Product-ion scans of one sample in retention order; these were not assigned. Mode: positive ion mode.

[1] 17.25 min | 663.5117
above 60% of base peak: 305.2476; 287.2360. 25-60%: 269.2265; 609.4874; 610.4882. 5-25%: 306.2521; 591.4710; 288.2389; 203.1803; 259.2424; 109.1013; 628.5196; 627.4912; 95.0845.

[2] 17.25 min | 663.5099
above 60% of base peak: 305.2472; 287.2371. 25-60%: 609.4847; 269.2277. 5-25%: 288.2387; 306.2530; 610.4915; 591.4782; 270.2306; 203.1792; 259.2414; 323.2504; 95.0841; 121.1022.

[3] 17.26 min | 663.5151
above 60% of base peak: 305.2480; 287.2384. 25-60%: 269.2263; 609.4877. 5-25%: 288.2411; 306.2479; 591.4705; 627.5007; 610.4936; 203.1783; 323.2596; 270.2285; 121.1023; 259.2395.

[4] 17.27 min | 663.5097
above 60% of base peak: 305.2470; 287.2377. 25-60%: 609.4831; 269.2273. 5-25%: 288.2383; 591.4776; 306.2540; 610.4757; 592.4826; 95.0867; 203.1832; 277.2521; 270.2302; 627.4948.

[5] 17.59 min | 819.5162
above 60% of base peak: 389.2346; 765.4966. 25-60%: 407.2451; 766.4893; 285.2184. 5-25%: 390.2347; 371.2181; 408.2487; 267.2131; 767.5016; 273.2534; 391.2421; 783.5353; 268.2122.

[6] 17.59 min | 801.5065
above 60% of base peak: 389.2327. 25-60%: 407.2412; 371.2202. 5-25%: 267.2128; 390.2351; 285.2211; 257.2337; 273.2643; 109.0996; 149.1317; 408.2529; 391.2768; 147.1184; 765.5012.

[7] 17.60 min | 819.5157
above 60% of base peak: 389.2323; 765.4921. 25-60%: 407.2431; 766.4954; 390.2333; 285.2217. 5-25%: 408.2429; 267.2109; 371.2224; 767.5085; 273.2597; 135.1142; 257.2258; 493.2328.

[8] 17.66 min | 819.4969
above 60% of base peak: 389.2338; 765.4882; 407.2498. 25-60%: 390.2330; 766.5043; 393.2611; 285.2243. 5-25%: 371.2219; 375.2563; 408.2394; 267.2103; 394.2756; 783.4933; 271.2415.

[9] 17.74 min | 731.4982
above 60% of base peak: 269.2286; 287.2369; 677.4720. 25-60%: 678.4765; 305.2478; 270.2276. 5-25%: 695.4896; 288.2390; 659.4666; 271.2416; 391.2449; 273.2532; 696.4777; 159.1170.

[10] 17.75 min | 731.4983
above 60% of base peak: 269.2268; 677.4775; 287.2361. 25-60%: 678.4807; 305.2489. 5-25%: 270.2306; 288.2381; 695.4763; 659.4679; 679.5003; 391.2461; 306.2514; 159.1161; 149.1323.

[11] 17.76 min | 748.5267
above 60% of base peak: 677.4749; 269.2276. 25-60%: 287.2401; 695.4839; 678.4843; 305.2450; 270.2281; 696.5148; 659.4577. 5-25%: 679.4786; 175.1526; 288.2380; 306.2510; 303.2329.

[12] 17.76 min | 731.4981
above 60% of base peak: 677.4761; 269.2267; 287.2374. 25-60%: 678.4796; 305.2461. 5-25%: 270.2274; 695.4885; 659.4662; 288.2395; 660.4711; 679.4789; 391.2472; 306.2494; 696.4868.

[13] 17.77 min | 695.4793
above 60% of base peak: 269.2279; 287.2363. 25-60%: 677.4725; 270.2341; 305.2455. 5-25%: 95.0837; 288.2390; 121.1016; 109.1022; 149.1313; 135.1160; 259.2421; 161.1309; 213.1606.

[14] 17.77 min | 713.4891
above 60% of base peak: 269.2258; 287.2368. 25-60%: 677.4723; 305.2440; 678.4797. 5-25%: 270.2291; 288.2383; 659.4559; 391.2532; 109.1008; 95.0855; 147.1162; 135.1180; 213.1588.

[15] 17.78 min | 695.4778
above 60% of base peak: 269.2255; 287.2359. 5-25%: 677.4837; 270.2286; 305.2535; 288.2360; 109.1012; 678.4772; 95.0846; 213.1632; 147.1156; 123.1159; 121.1009; 659.4642.

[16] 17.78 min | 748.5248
above 60% of base peak: 269.2257; 677.4749; 287.2389; 695.4889. 25-60%: 678.4789; 305.2500. 5-25%: 696.4928; 288.2392; 659.4623; 660.4656; 679.4926; 147.1175; 391.2603; 270.2311.

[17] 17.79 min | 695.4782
above 60% of base peak: 269.2252; 287.2360. 25-60%: 677.4753; 305.2457. 5-25%: 270.2277; 288.2388; 95.0876; 107.0847; 121.1009; 147.1152; 161.1331; 213.1646; 678.4837; 135.1157.

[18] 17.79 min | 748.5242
above 60% of base peak: 677.4763; 269.2267; 678.4784; 287.2368. 25-60%: 695.4904; 305.2470. 5-25%: 659.4682; 696.4976; 270.2302; 679.4888; 288.2411; 391.2441; 660.4680; 697.5012.

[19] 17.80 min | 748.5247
above 60% of base peak: 677.4772; 269.2257; 287.2358. 25-60%: 678.4753; 695.4854; 305.2463. 5-25%: 696.4812; 270.2320; 659.4600; 391.2474; 679.5021; 660.4529; 288.2411; 109.1028.

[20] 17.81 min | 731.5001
above 60% of base peak: 269.2264; 677.4775; 287.2370. 25-60%: 678.4785; 305.2476. 5-25%: 659.4661; 270.2299; 288.2400; 695.4865; 391.2508; 660.4677; 679.4884; 696.4920; 306.2525.

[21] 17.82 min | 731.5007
above 60% of base peak: 269.2265; 677.4756; 287.2371. 25-60%: 678.4820; 305.2460. 5-25%: 270.2294; 288.2408; 695.4860; 659.4620; 391.2472; 679.4796; 660.4690; 696.4927; 306.2498.

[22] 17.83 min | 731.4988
above 60% of base peak: 677.4750; 269.2256; 287.2367. 25-60%: 678.4771; 305.2476. 5-25%: 659.4692; 270.2314; 288.2420; 695.4857; 391.2472; 679.4843; 696.4844; 660.4714; 306.2463.

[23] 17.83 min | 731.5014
above 60% of base peak: 269.2266; 677.4772; 287.2368. 25-60%: 678.4801; 305.2473. 5-25%: 270.2291; 659.4664; 288.2415; 695.4909; 391.2463; 679.4839; 660.4688; 306.2530; 696.4933.

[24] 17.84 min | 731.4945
above 60% of base peak: 269.2265; 677.4769; 287.2376. 25-60%: 678.4774; 305.2451. 5-25%: 270.2304; 288.2412; 659.4636; 695.4894; 391.2478; 660.4642; 679.4839; 696.4860; 147.1160.

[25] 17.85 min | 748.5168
above 60% of base peak: 677.4739; 269.2265; 287.2365; 678.4725. 25-60%: 695.4837; 305.2508. 5-25%: 696.4905; 391.2407; 270.2283; 659.4553; 288.2417; 679.4826; 306.2477; 697.4781.

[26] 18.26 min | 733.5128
above 60% of base peak: 271.2414. 25-60%: 679.4908; 287.2377; 269.2257; 305.2471. 5-25%: 149.1310; 680.5041; 289.2471; 272.2507; 270.2305; 109.1000; 288.2437; 697.5056; 681.4960.

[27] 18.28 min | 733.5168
above 60% of base peak: 271.2424; 679.4929. 25-60%: 680.5037; 287.2355; 269.2242. 5-25%: 305.2505; 697.5117; 289.2548; 272.2497; 135.1188; 288.2387; 269.2605; 109.0992; 273.2612.

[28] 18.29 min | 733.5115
above 60% of base peak: 271.2400. 25-60%: 679.4940; 680.4993; 272.2472; 287.2407. 5-25%: 273.2585; 289.2490; 305.2446; 109.1011; 269.2307; 123.1158; 177.1617; 303.2349; 661.4782.

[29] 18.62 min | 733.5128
above 60% of base peak: 273.2570. 25-60%: 321.2393; 425.2490; 303.2325; 697.4993; 109.0999; 679.5031. 5-25%: 407.2357; 163.1464; 149.1313; 177.1638; 135.1152; 304.2349; 698.5204.

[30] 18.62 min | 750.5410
above 60% of base peak: 273.2586; 697.5004; 698.5046. 25-60%: 425.2527; 321.2370; 303.2347; 274.2541; 426.2596. 5-25%: 407.2414; 109.0998; 679.5065; 95.0830; 304.2378; 163.1478.

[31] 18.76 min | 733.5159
above 60% of base peak: 697.5059; 289.2534; 698.5028. 25-60%: 307.2615; 679.4927. 5-25%: 271.2404; 290.2538; 680.4937; 287.2345; 697.6456; 308.2626; 699.5166; 305.2476; 269.2279.

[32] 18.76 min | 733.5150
above 60% of base peak: 289.2531; 697.5019; 698.5093. 25-60%: 307.2598; 679.4880. 5-25%: 680.4962; 271.2380; 290.2537; 699.5103; 287.2380; 269.2252; 308.2655; 679.5903; 305.2558.

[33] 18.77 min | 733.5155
above 60% of base peak: 697.4980; 289.2509. 25-60%: 698.5050; 307.2628; 679.4899. 5-25%: 271.2380; 290.2537; 680.4946; 287.2329; 308.2621; 269.2246; 305.2438; 699.5096; 272.2450.

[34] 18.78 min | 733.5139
above 60% of base peak: 697.5020; 289.2531. 25-60%: 698.5012; 307.2669; 679.4998. 5-25%: 271.2408; 290.2575; 680.5018; 699.5141; 287.2327; 393.2638; 308.2646; 269.2272; 305.2455.

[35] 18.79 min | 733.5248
above 60% of base peak: 697.5054; 289.2521. 25-60%: 698.5105; 307.2625; 679.4886; 271.2400. 5-25%: 680.4904; 290.2567; 287.2368; 699.5024; 305.2423; 269.2281; 123.1181; 308.2701.

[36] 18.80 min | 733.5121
above 60% of base peak: 697.5051; 289.2539. 25-60%: 307.2618; 698.5058; 271.2403; 679.4884. 5-25%: 680.4998; 287.2368; 290.2531; 308.2652; 699.5346; 305.2495; 393.2620; 123.1166.

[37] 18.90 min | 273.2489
above 60% of base peak: 95.0852; 81.0695. 25-60%: 109.1012; 107.0855; 121.1000; 93.0702; 149.1310; 135.1174; 123.1164; 83.0845; 67.0540. 5-25%: 163.1481; 161.1317; 79.0534.

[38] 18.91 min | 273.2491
above 60% of base peak: 95.0855; 81.0697; 107.0850; 109.1012; 121.1008. 25-60%: 93.0700; 149.1331; 135.1176; 123.1166; 69.0698; 163.1480; 67.0535. 5-25%: 161.1311; 79.0544.

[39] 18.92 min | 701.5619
above 60% of base peak: 333.2799; 273.2577. 25-60%: 109.1007; 334.2829; 163.1487; 149.1327. 5-25%: 274.2650; 177.1624; 95.0857; 217.1895; 123.1166; 135.1160; 203.1768; 137.1348.

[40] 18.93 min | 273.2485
above 60% of base peak: 95.0851; 81.0695; 107.0848; 109.1014. 25-60%: 121.1006; 93.0699; 135.1174; 149.1329; 123.1172; 67.0543; 163.1484. 5-25%: 69.0693; 133.1017; 147.1165.

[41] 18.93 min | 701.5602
above 60% of base peak: 333.2780; 273.2574. 25-60%: 109.1010. 5-25%: 334.2822; 163.1478; 274.2599; 149.1327; 217.1951; 177.1620; 95.0855; 123.1164; 137.1317; 135.1163; 81.0692.

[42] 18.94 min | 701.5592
above 60% of base peak: 333.2778; 273.2572. 25-60%: 109.1006; 163.1476. 5-25%: 149.1327; 334.2794; 177.1617; 123.1168; 274.2614; 217.1934; 95.0856; 135.1180; 137.1320; 203.1781.

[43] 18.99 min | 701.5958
above 60% of base peak: 333.2791; 273.2576. 25-60%: 109.1010; 163.1472; 274.2619. 5-25%: 95.0837; 334.2790; 217.1966; 149.1320; 177.1638; 123.1150; 135.1176; 191.1780; 137.1296.

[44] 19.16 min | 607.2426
above 60% of base peak: 579.2359; 313.2869. 25-60%: 475.2166; 547.2465.

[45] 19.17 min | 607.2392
above 60% of base peak: 547.2458. 25-60%: 579.2922.

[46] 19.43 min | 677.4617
above 60% of base peak: 269.2271. 25-60%: 287.2368. 5-25%: 161.1329; 229.1968; 95.0853; 659.4675; 213.1608; 109.0984; 270.2280; 163.1476; 391.2448; 121.1006; 259.2450; 227.1751.

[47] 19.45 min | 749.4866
above 60% of base peak: 273.2560; 441.2266; 459.2353. 25-60%: 274.2607; 337.2155; 109.1002; 149.1338. 5-25%: 163.1492; 355.2261; 177.1620; 373.2401; 135.1167; 123.1180; 269.2257.

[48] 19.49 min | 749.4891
above 60% of base peak: 273.2584; 459.2363; 441.2270. 25-60%: 337.2155; 109.1008; 149.1315; 373.2354. 5-25%: 163.1485; 274.2574; 355.2260; 123.1159; 442.2290; 135.1176; 460.2373.

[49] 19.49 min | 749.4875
above 60% of base peak: 273.2574; 459.2368; 441.2287. 25-60%: 149.1288; 337.2137; 109.1011; 274.2622; 177.1624. 5-25%: 423.2202; 123.1173; 373.2373; 163.1473; 95.0833; 460.2437.

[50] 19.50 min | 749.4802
above 60% of base peak: 273.2574; 459.2386. 25-60%: 441.2287; 337.2134; 149.1310; 355.2249. 5-25%: 177.1657; 95.0861; 123.1168; 423.2075; 442.2245; 373.2440; 135.1155; 274.2616.

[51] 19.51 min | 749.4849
above 60% of base peak: 273.2581; 441.2256; 459.2399. 25-60%: 337.2162; 163.1483; 109.1008; 373.2372; 177.1631. 5-25%: 149.1331; 81.0686; 95.0838; 460.2386; 355.2267; 123.1156.

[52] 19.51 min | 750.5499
above 60% of base peak: 273.2593; 459.2364; 441.2273. 25-60%: 337.2154; 109.1025; 355.2263; 149.1352; 163.1441; 373.2367; 135.1173; 460.2370; 269.2269; 423.2137; 274.2629.

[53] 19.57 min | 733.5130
above 60% of base peak: 271.2425; 289.2508; 697.4996. 25-60%: 679.4958; 287.2390; 680.5097; 698.5002; 272.2455. 5-25%: 95.0844; 269.2250; 290.2555; 305.2480; 391.2420; 661.4686.

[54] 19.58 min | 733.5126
above 60% of base peak: 271.2413; 697.5040; 289.2534. 25-60%: 679.4852; 287.2366; 698.5028; 680.4818; 305.2446. 5-25%: 269.2213; 272.2447; 307.2641; 391.2416; 661.4726; 270.2262.

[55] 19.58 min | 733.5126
above 60% of base peak: 271.2410; 697.4980. 25-60%: 698.5040; 289.2518; 679.4916; 680.4854; 305.2495; 272.2445; 287.2379; 661.4697. 5-25%: 189.1644; 269.2225; 81.0718; 109.0999.

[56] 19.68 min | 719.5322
above 60% of base peak: 289.2525; 307.2632. 25-60%: 109.1009; 271.2381; 665.5131. 5-25%: 665.5894; 290.2586; 123.1175; 149.1341; 666.5315; 95.0837; 135.1160; 308.2581; 379.2676.

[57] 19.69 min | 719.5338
above 60% of base peak: 289.2515; 307.2609. 25-60%: 665.4990; 271.2431; 109.1014. 5-25%: 308.2631; 666.5147; 290.2589; 163.1471; 81.0681; 121.0994; 149.1339; 123.1164; 135.1173.

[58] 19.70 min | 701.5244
above 60% of base peak: 289.2523. 25-60%: 109.1013; 271.2408; 290.2619. 5-25%: 307.2658; 149.1318; 123.1161; 163.1479; 177.1631; 135.1160; 95.0862; 161.1311; 121.1002; 107.0868.

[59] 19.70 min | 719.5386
above 60% of base peak: 289.2506; 307.2614. 25-60%: 665.5204; 271.2420. 5-25%: 109.1009; 308.2605; 290.2545; 666.5135; 149.1319; 135.1142; 272.2421; 163.1521; 123.1158; 193.1615.

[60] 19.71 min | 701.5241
above 60% of base peak: 289.2512. 25-60%: 109.1000; 163.1478; 271.2422; 307.2621. 5-25%: 149.1329; 95.0849; 290.2619; 135.1155; 123.1171; 273.2596; 161.1328; 177.1651; 175.1484.

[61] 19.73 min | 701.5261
above 60% of base peak: 289.2524. 25-60%: 109.0998; 271.2409; 307.2608. 5-25%: 163.1478; 149.1329; 290.2551; 135.1184; 95.0857; 121.1003; 233.1888; 107.0868; 175.1480; 123.1149.

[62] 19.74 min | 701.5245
above 60% of base peak: 289.2531. 25-60%: 109.1008; 271.2399. 5-25%: 307.2610; 149.1335; 163.1463; 95.0868; 135.1150; 290.2594; 81.0700; 123.1194; 177.1644; 273.2627; 121.1003.

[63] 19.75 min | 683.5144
above 60% of base peak: 289.2518; 307.2625. 25-60%: 109.1000; 149.1327; 271.2406; 135.1176. 5-25%: 163.1486; 308.2672; 95.0857; 290.2621; 123.1155; 177.1656; 161.1300; 121.1038.

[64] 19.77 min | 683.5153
above 60% of base peak: 289.2526; 307.2607. 25-60%: 109.1031; 149.1337; 290.2539; 271.2417. 5-25%: 95.0852; 308.2646; 163.1480; 121.1003; 135.1154; 123.1153; 187.1495; 147.1166.

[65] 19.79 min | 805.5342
above 60% of base peak: 375.2509; 393.2618. 25-60%: 751.5089; 752.5082; 271.2425; 376.2561. 5-25%: 109.1022; 394.2685; 149.1317; 273.2569; 272.2446; 163.1474; 123.1164; 753.5149.

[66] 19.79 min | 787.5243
above 60% of base peak: 375.2542. 25-60%: 271.2391. 5-25%: 109.1003; 376.2532; 149.1280; 272.2473; 163.1438; 273.2591; 81.0672; 393.2664; 479.2621; 175.1470; 177.1625; 95.0861.

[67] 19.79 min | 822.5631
above 60% of base peak: 751.5136; 375.2530. 25-60%: 393.2638; 752.5117; 271.2452. 5-25%: 769.5174; 289.2499; 394.2711; 109.0997; 753.5261; 376.2626; 787.5061; 273.2541; 95.0848.

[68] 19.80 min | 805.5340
above 60% of base peak: 375.2545. 25-60%: 393.2642; 751.5098; 271.2416; 752.5115. 5-25%: 109.1004; 376.2539; 394.2714; 149.1302; 753.5323; 289.2512; 161.1323; 121.1018; 135.1187.

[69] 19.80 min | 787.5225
above 60% of base peak: 375.2533. 25-60%: 271.2425; 376.2554. 5-25%: 109.1007; 135.1149; 149.1307; 95.0850; 163.1436; 393.2643; 377.2627; 273.2572; 272.2473; 121.0996; 479.2700.

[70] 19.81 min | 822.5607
above 60% of base peak: 751.5123; 393.2614; 375.2534. 25-60%: 752.5190; 271.2375. 5-25%: 394.2715; 109.1020; 376.2501; 289.2554; 769.6099; 753.5229; 769.5160; 770.5560; 272.2463.

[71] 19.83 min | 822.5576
above 60% of base peak: 751.5078; 375.2517; 393.2633. 25-60%: 752.5146; 271.2436. 5-25%: 394.2674; 376.2659; 753.5137; 109.1014; 769.5175; 289.2629; 273.2523; 770.5344; 163.1478.

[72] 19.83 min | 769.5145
above 60% of base peak: 375.2530. 25-60%: 271.2409; 109.1023; 376.2501; 393.2579. 5-25%: 272.2439; 135.1187; 149.1370; 289.2483; 215.1802; 177.1674; 123.1166; 751.5078; 161.1326.

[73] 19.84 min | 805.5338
above 60% of base peak: 375.2532; 751.5107. 25-60%: 393.2639; 271.2416; 752.5175; 376.2569. 5-25%: 109.1007; 394.2665; 149.1331; 272.2434; 163.1493; 753.5213; 289.2520; 95.0859.

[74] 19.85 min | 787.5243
above 60% of base peak: 375.2535. 25-60%: 271.2419; 376.2545. 5-25%: 109.1011; 149.1327; 163.1487; 272.2466; 393.2624; 161.1318; 479.2654; 95.0853; 175.1466; 135.1167; 273.2564.

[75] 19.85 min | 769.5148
above 60% of base peak: 375.2508; 271.2413. 25-60%: 109.1012; 393.2659; 376.2513. 5-25%: 95.0845; 149.1303; 272.2521; 215.1717; 121.1009; 163.1455; 393.3184; 289.2500; 177.1627.

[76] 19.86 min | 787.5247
above 60% of base peak: 375.2519. 25-60%: 271.2406. 5-25%: 109.1012; 376.2579; 149.1321; 95.0849; 135.1163; 163.1479; 121.1003; 272.2455; 393.2636; 161.1343; 273.2609; 479.2667.

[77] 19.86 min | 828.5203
above 60% of base peak: 758.1439.

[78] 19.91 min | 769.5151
above 60% of base peak: 375.2507; 393.2630. 25-60%: 271.2415; 109.1015; 376.2566. 5-25%: 149.1332; 135.1154; 289.2549; 272.2490; 394.2657; 147.1157; 95.0871; 161.1322; 123.1182.

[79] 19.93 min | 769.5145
above 60% of base peak: 375.2516; 271.2419; 393.2633. 25-60%: 376.2567; 109.1016. 5-25%: 289.2536; 163.1466; 149.1314; 394.2698; 135.1156; 95.0852; 215.1781; 121.1012; 123.1155.

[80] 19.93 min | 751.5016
above 60% of base peak: 375.2534; 271.2441; 289.2523; 109.1008. 25-60%: 149.1327; 272.2439; 135.1185; 123.1153; 163.1468; 121.1021; 175.1484; 95.0856; 161.1307; 177.1643.

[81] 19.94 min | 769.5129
above 60% of base peak: 375.2517. 25-60%: 393.2639; 271.2399; 109.1009. 5-25%: 376.2566; 289.2512; 149.1311; 135.1156; 163.1476; 272.2440; 394.2691; 95.0842; 121.1026; 189.1633.

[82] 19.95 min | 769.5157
above 60% of base peak: 375.2504; 271.2391. 25-60%: 393.2594; 149.1312; 109.1009. 5-25%: 289.2503; 135.1156; 376.2561; 95.0868; 394.2651; 163.1482; 272.2474; 123.1160; 121.0993.

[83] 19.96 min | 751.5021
above 60% of base peak: 289.2527; 271.2414; 375.2528. 25-60%: 109.1005; 95.0857; 149.1324; 135.1158; 163.1479; 123.1164; 121.1013; 161.1321; 273.2585. 5-25%: 175.1481; 147.1164.

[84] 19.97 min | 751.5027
above 60% of base peak: 289.2520; 271.2405; 375.2500. 25-60%: 109.1014; 149.1320; 95.0851; 135.1160; 81.0695; 121.1001; 163.1486; 161.1305; 273.2562. 5-25%: 175.1472; 177.1634.

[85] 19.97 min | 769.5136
above 60% of base peak: 375.2509; 271.2406; 393.2621. 25-60%: 376.2571; 109.1017; 289.2531; 149.1308. 5-25%: 163.1499; 135.1149; 95.0844; 272.2426; 161.1310; 123.1167; 394.2697.

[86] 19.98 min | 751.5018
above 60% of base peak: 271.2409; 289.2528; 375.2514. 25-60%: 109.1017; 149.1315; 95.0853; 163.1490; 135.1167; 273.2564; 121.1004. 5-25%: 81.0688; 123.1160; 290.2557; 147.1157.

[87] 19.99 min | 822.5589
above 60% of base peak: 751.5083; 375.2550; 752.5106. 25-60%: 393.2635; 271.2393; 289.2489. 5-25%: 376.2524; 753.5078; 272.2433; 109.1017; 769.5107; 394.2770; 273.2551; 149.1319.

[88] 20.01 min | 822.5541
above 60% of base peak: 751.5086. 25-60%: 752.5120; 375.2542; 393.2632; 271.2404. 5-25%: 289.2517; 753.5073; 273.2516; 376.2508; 394.2642; 272.2452; 109.1025; 769.5258; 123.1150.

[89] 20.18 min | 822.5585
above 60% of base peak: 751.5088. 25-60%: 752.5121. 5-25%: 375.2515; 753.5211; 271.2342; 272.2426; 123.1180; 289.2531; 376.2595; 392.2500; 288.2413; 393.2675; 391.2487; 377.3665.

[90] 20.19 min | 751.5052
above 60% of base peak: 271.2413; 289.2507; 375.2515. 25-60%: 135.1164; 95.0861; 149.1319; 161.1328; 121.1005. 5-25%: 109.0999; 163.1495; 273.2581; 751.5141; 175.1496; 215.1769.

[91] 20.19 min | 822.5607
above 60% of base peak: 751.5142. 25-60%: 752.5222; 375.2514. 5-25%: 271.2381; 289.2509; 753.5226; 273.2612; 393.2664; 376.2510; 149.1347; 769.5986; 150.1395; 95.0833; 769.4952.

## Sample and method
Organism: Eremophila galeata
Acquired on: micrOTOF-Q II
Preparation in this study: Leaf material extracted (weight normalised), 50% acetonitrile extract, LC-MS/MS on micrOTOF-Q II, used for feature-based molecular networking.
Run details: setting: eremean; material: leaf extract; phylogenetic clade: h11
Dataset: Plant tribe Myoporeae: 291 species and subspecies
